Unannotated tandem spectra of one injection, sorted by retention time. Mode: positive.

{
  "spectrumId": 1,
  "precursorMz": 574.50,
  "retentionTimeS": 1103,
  "mass": [104.105,133.086,184.073,227.199,279.232,489.321,495.385,496.386,501.235,512.414,513.417,539.397,550.624,554.365,555.339,556.429,557.445,559.288,559.473,560.311,561.313,562.311,563.213,563.334,564.438,565.335,571.338,572.366],
  "height": [7,10,22,14,9,22,24,8,18,54,23,20,11,9,29,41,12,7,8,77,32,14,9,9,14,10,40,100]
}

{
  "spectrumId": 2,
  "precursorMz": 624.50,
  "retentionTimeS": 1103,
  "mass": [133.083,227.201,355.068,356.066,533.343,534.350,539.412,556.443,557.445,583.411,600.461,601.467,603.405,607.226,609.294,610.185,610.328,611.188,611.327,612.179,613.184,614.193,615.449,616.176,617.177,620.438,621.395,622.442],
  "height": [13,19,34,14,45,14,15,100,36,17,49,25,16,31,14,89,23,52,14,42,18,14,19,68,32,75,69,60]
}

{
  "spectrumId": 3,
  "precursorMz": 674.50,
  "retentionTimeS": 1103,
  "mass": [133.085,177.113,277.213,341.019,355.072,429.090,533.352,577.369,578.365,579.372,583.440,600.469,601.467,616.171,617.184,621.391,647.432,648.436,651.254,653.254,660.425,664.466,665.386,665.461,666.393,666.472,667.392,671.450],
  "height": [8,5,6,4,4,7,4,24,5,4,7,44,15,10,6,9,20,8,9,4,4,100,11,39,7,13,6,7]
}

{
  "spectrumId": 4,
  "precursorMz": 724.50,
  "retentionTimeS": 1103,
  "mass": [133.085,177.112,184.073,277.217,621.392,622.397,623.396,644.494,645.488,646.508,665.415,691.463,692.463,703.433,703.572,704.573,705.582,708.489,709.491,710.428,710.491,711.505,712.492,713.441,713.559,720.526,721.440,722.334],
  "height": [4,3,33,6,13,4,3,21,9,3,5,11,6,4,39,19,8,100,50,5,15,4,4,3,5,4,4,4]
}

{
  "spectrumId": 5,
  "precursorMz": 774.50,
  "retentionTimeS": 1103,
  "mass": [133.086,184.073,277.217,665.421,688.526,689.523,709.449,735.485,736.492,751.611,752.516,753.519,754.451,754.525,755.526,756.467,756.559,757.546,758.218,759.221,760.220,761.390,762.447,763.523,764.487,765.463,767.558,768.472],
  "height": [4,11,4,3,13,7,4,9,5,3,100,57,5,13,6,4,10,6,9,6,7,4,4,3,4,4,8,5]
}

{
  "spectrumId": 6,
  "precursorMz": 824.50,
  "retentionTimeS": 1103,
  "mass": [184.072,551.500,560.312,561.312,732.542,802.463,804.562,806.568,807.570,808.546,809.908,811.507,812.525,813.355,813.528,813.692,814.511,815.469,816.423,816.549,817.465,818.467,819.484,820.505,821.087,821.519,822.496,822.543],
  "height": [23,9,11,11,19,12,22,71,38,9,8,83,45,9,19,8,28,12,9,13,100,44,25,11,9,19,8,10]
}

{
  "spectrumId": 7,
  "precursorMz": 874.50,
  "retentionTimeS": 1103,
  "mass": [560.302,577.518,776.570,850.584,852.513,854.522,854.571,855.553,856.035,857.375,857.564,858.416,859.578,860.549,861.490,862.497,863.520,864.354,864.485,865.512,865.771,866.584,867.478,868.488,869.560,870.680,871.521,874.508],
  "height": [26,18,22,17,21,19,19,19,19,17,29,32,21,17,100,54,68,21,23,17,17,25,20,31,44,18,25,17]
}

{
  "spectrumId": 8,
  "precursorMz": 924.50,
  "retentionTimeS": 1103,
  "mass": [549.319,560.323,561.310,733.354,808.280,826.265,842.264,866.227,889.563,900.480,901.466,903.502,904.539,905.810,906.539,907.560,908.228,908.476,909.543,910.537,911.532,913.555,914.573,915.422,918.081,918.489,921.995,922.501],
  "height": [49,47,45,66,50,51,45,60,44,49,49,47,94,51,79,100,45,45,47,59,73,49,57,84,49,51,62,58]
}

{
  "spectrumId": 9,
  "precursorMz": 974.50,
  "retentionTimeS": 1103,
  "mass": [470.576,546.328,560.303,560.486,616.181,616.447,692.363,708.344,900.207,951.037,951.540,952.588,954.908,956.956,959.444,960.484,960.918,962.183,962.465,962.718,963.633,964.650,968.203,968.418,969.188,971.452,972.119,972.634],
  "height": [55,50,99,55,63,47,70,56,64,59,69,49,59,72,59,66,53,85,63,46,53,66,50,53,90,73,60,100]
}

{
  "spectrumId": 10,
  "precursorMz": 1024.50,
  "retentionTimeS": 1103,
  "mass": [548.309,560.308,616.173,708.348,948.164,960.133,1000.464,1000.631,1001.360,1001.630,1002.120,1003.382,1003.624,1007.393,1008.384,1009.573,1010.438,1012.562,1013.460,1013.591,1017.156,1017.513,1018.697,1020.564,1021.580,1021.828,1022.528,1022.875],
  "height": [49,49,46,43,64,64,66,44,51,80,55,51,44,66,44,81,66,80,92,66,59,77,59,44,37,100,51,44]
}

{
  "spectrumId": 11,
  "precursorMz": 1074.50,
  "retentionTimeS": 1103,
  "mass": [320.718,549.310,560.309,610.316,974.149,978.158,988.071,1017.548,1050.663,1052.600,1054.312,1055.296,1056.698,1059.157,1060.028,1060.546,1060.711,1061.533,1062.455,1063.689,1067.529,1069.219,1069.627,1070.697,1070.823,1071.479,1072.509,1072.881],
  "height": [44,44,100,58,44,77,59,67,61,38,68,76,76,57,92,38,68,73,46,46,58,38,50,38,80,46,38,96]
}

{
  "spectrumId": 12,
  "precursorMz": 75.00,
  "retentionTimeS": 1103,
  "mass": [51.023,52.029,53.000,53.039,55.053,56.048,58.065,59.048,60.046,60.077,61.027,65.037,69.043,70.062,72.078,73.063],
  "height": [4,2,13,3,4,5,3,100,8,6,11,3,14,4,3,3]
}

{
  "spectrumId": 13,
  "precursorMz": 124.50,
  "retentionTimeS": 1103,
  "mass": [55.055,58.066,59.049,59.072,65.039,69.070,72.082,73.066,77.038,79.055,82.066,89.065,91.056,92.051,93.036,93.058,97.075,100.074,103.055,106.068,107.054,107.071,114.093,117.067,118.087,119.088,121.031,122.099],
  "height": [13,66,39,20,23,5,9,18,19,10,5,5,14,6,7,8,6,14,6,8,5,6,7,14,100,8,12,16]
}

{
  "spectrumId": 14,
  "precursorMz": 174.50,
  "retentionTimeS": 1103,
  "mass": [57.070,73.065,79.055,91.054,105.071,107.052,133.067,133.100,134.097,135.047,135.108,137.103,145.098,149.024,151.118,152.145,153.082,156.079,158.104,158.155,159.080,159.155,162.119,163.038,163.126,170.098,171.154,172.108],
  "height": [9,11,9,12,17,17,20,9,11,31,18,9,10,57,13,12,9,12,9,100,15,10,17,9,16,10,8,13]
}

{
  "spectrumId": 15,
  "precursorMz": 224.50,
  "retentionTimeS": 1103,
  "mass": [57.071,79.055,91.055,93.070,117.070,119.087,123.088,131.084,133.103,141.001,145.102,149.025,151.111,155.073,157.098,159.067,165.060,173.080,174.077,177.054,177.128,179.105,205.159,206.161,211.182,217.107,219.177,220.185],
  "height": [15,14,18,17,16,14,13,21,12,12,20,78,15,19,12,24,17,13,14,13,17,14,100,21,13,24,15,23]
}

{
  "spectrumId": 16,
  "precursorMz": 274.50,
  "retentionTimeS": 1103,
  "mass": [57.069,67.054,69.068,71.085,81.069,95.084,107.078,109.101,121.027,121.100,123.117,133.099,135.118,149.023,150.028,151.100,179.144,201.047,205.084,219.181,239.153,247.226,253.214,256.298,259.200,269.214,270.279,270.313],
  "height": [5,4,3,4,5,5,4,3,4,4,3,7,3,100,13,3,5,4,8,3,3,3,5,12,3,3,4,8]
}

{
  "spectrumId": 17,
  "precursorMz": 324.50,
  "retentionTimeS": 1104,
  "mass": [57.070,69.069,89.059,91.053,112.893,114.892,133.084,145.100,147.079,151.095,163.073,212.234,277.214,279.227,291.247,292.255,293.210,295.224,297.201,303.230,304.294,305.240,305.304,307.253,309.217,311.251,313.231,317.207],
  "height": [16,19,36,20,26,14,22,16,51,56,16,13,21,21,100,27,21,31,15,22,85,13,19,14,15,16,18,33]
}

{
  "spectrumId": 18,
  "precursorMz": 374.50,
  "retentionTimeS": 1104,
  "mass": [71.085,89.061,126.021,133.085,135.116,149.025,163.073,177.114,195.122,239.147,277.223,279.228,291.237,303.234,335.277,336.284,351.189,351.263,352.304,355.073,355.221,356.352,357.264,363.251,364.265,365.195,365.286,367.224],
  "height": [10,26,15,50,10,33,29,13,23,14,11,18,13,11,100,31,10,11,12,14,18,14,21,22,18,11,11,17]
}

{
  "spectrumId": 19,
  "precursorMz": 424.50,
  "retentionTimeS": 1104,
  "mass": [89.061,95.087,126.023,133.087,149.028,185.119,221.154,261.198,279.235,280.238,283.178,357.272,375.288,390.266,391.284,400.347,401.190,401.288,404.270,407.279,408.284,410.306,411.305,412.339,415.317,417.263,418.268,419.265],
  "height": [10,10,12,17,11,17,15,12,100,23,11,14,10,18,12,14,14,13,11,26,15,13,11,18,12,94,29,18]
}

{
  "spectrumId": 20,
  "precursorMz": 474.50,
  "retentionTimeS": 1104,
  "mass": [104.107,133.087,147.066,184.075,279.231,341.017,401.311,429.092,445.122,446.125,447.123,450.355,451.304,451.366,452.349,457.288,461.285,462.294,463.288,463.341,464.307,465.357,466.355,467.278,467.358,468.294,468.368,469.291],
  "height": [15,14,14,46,27,42,12,28,40,15,13,19,19,30,15,14,100,25,14,14,31,19,15,47,34,17,30,14]
}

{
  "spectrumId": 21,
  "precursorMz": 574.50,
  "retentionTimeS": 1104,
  "mass": [104.107,133.086,184.073,227.201,489.313,495.390,496.399,501.238,512.418,513.421,539.392,550.624,551.304,554.364,555.338,556.345,556.436,557.431,559.467,560.316,561.322,562.320,563.216,563.339,564.436,565.363,571.342,572.373],
  "height": [8,11,19,16,30,30,9,11,76,26,32,13,9,11,38,11,37,17,9,79,30,10,11,10,8,9,55,100]
}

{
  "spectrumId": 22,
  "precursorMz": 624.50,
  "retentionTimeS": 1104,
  "mass": [227.201,355.071,356.067,533.342,539.420,556.444,557.449,583.418,584.425,600.461,601.460,603.418,607.234,607.383,608.240,609.293,610.185,610.322,611.188,611.331,612.182,613.177,614.177,616.182,617.177,620.437,621.412,622.443],
  "height": [11,26,10,38,18,83,31,16,12,30,23,19,21,9,10,12,67,21,46,12,25,12,11,57,22,100,87,59]
}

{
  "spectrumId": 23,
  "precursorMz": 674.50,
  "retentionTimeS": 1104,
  "mass": [133.088,277.215,429.093,577.368,578.370,583.440,600.469,601.474,602.481,616.182,621.403,647.435,648.447,651.260,651.414,652.262,653.434,655.311,657.354,663.430,664.466,665.389,665.466,666.411,666.479,670.438,671.449,672.470],
  "height": [7,5,8,17,4,7,37,10,5,13,8,19,5,14,4,6,4,4,4,4,100,8,41,6,9,5,8,4]
}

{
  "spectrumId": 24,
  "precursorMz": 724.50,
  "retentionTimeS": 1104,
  "mass": [133.086,184.074,277.218,579.338,621.399,622.399,623.413,627.465,644.497,645.500,665.428,666.413,682.444,691.464,692.477,701.412,702.397,703.579,704.584,705.584,706.555,707.453,708.492,709.493,710.487,711.420,718.421,722.572],
  "height": [7,39,5,4,12,7,3,4,24,8,5,3,3,15,6,3,3,53,24,7,5,4,100,54,19,5,3,3]
}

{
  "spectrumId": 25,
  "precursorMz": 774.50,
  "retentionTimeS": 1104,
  "mass": [133.084,177.114,184.073,233.188,277.218,560.305,688.514,689.533,709.453,735.486,751.621,752.515,753.515,754.521,755.521,756.457,756.561,757.560,758.195,758.486,759.219,760.215,761.227,762.570,763.407,768.528,769.530,770.403],
  "height": [6,4,11,5,4,5,18,10,5,9,5,100,53,16,7,6,16,9,4,5,9,7,4,6,4,9,6,6]
}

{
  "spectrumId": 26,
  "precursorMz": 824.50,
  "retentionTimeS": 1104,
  "mass": [184.071,356.063,375.195,560.310,567.508,732.549,733.546,741.512,753.463,801.565,804.557,805.577,806.395,806.565,807.567,808.510,808.575,809.539,811.512,812.516,813.505,816.618,817.294,817.461,818.472,819.496,820.507,822.004],
  "height": [22,9,8,16,8,27,13,12,17,12,11,9,9,59,41,14,13,10,81,70,20,10,9,100,30,12,19,9]
}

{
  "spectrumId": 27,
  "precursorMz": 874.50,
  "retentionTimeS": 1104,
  "mass": [552.521,560.314,577.524,578.525,579.531,603.527,664.436,753.515,777.583,850.777,851.445,851.778,852.880,856.543,859.533,860.616,860.734,861.489,862.496,862.643,863.525,864.477,865.524,866.583,868.497,870.520,871.434,872.557],
  "height": [31,24,25,20,27,28,27,27,35,32,24,24,21,32,21,27,31,100,68,23,31,36,36,23,25,50,20,40]
}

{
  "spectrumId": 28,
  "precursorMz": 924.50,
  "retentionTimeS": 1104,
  "mass": [548.316,560.308,616.182,627.555,658.443,694.379,750.328,784.286,900.566,901.454,902.486,904.795,905.444,905.536,906.265,906.545,908.564,909.185,910.614,912.530,913.549,914.461,915.436,916.385,916.806,918.008,922.467,922.583],
  "height": [56,88,70,53,51,82,69,79,51,48,64,88,63,97,69,78,55,54,66,60,60,73,54,100,54,48,79,48]
}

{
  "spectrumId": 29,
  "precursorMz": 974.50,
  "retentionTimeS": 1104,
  "mass": [518.323,560.320,616.179,678.401,694.382,741.526,766.292,846.254,888.220,904.201,906.172,951.364,952.589,954.035,955.742,956.618,958.131,960.153,960.546,962.468,963.548,963.971,965.438,969.113,969.660,970.049,970.331,971.517],
  "height": [42,78,61,35,53,46,42,46,35,45,46,41,39,36,41,34,42,63,41,41,42,52,34,42,47,39,47,100]
}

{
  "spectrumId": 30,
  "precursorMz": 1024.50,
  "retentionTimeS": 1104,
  "mass": [112.894,548.300,560.311,561.314,616.189,676.371,944.182,958.131,962.157,1000.417,1001.588,1001.686,1002.636,1007.606,1008.092,1009.128,1009.531,1011.081,1011.445,1013.562,1014.564,1016.380,1017.183,1017.355,1017.523,1018.516,1021.628,1022.943],
  "height": [41,88,59,38,56,53,59,49,70,57,54,43,100,50,50,44,43,72,54,65,43,58,58,58,86,51,40,65]
}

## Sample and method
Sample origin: Homo sapiens
MS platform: TripleTOF 5600+
Sample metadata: clinical group: NASH with hepatocellular carcinoma; method: SWATH positive mode; material: serum
Dataset: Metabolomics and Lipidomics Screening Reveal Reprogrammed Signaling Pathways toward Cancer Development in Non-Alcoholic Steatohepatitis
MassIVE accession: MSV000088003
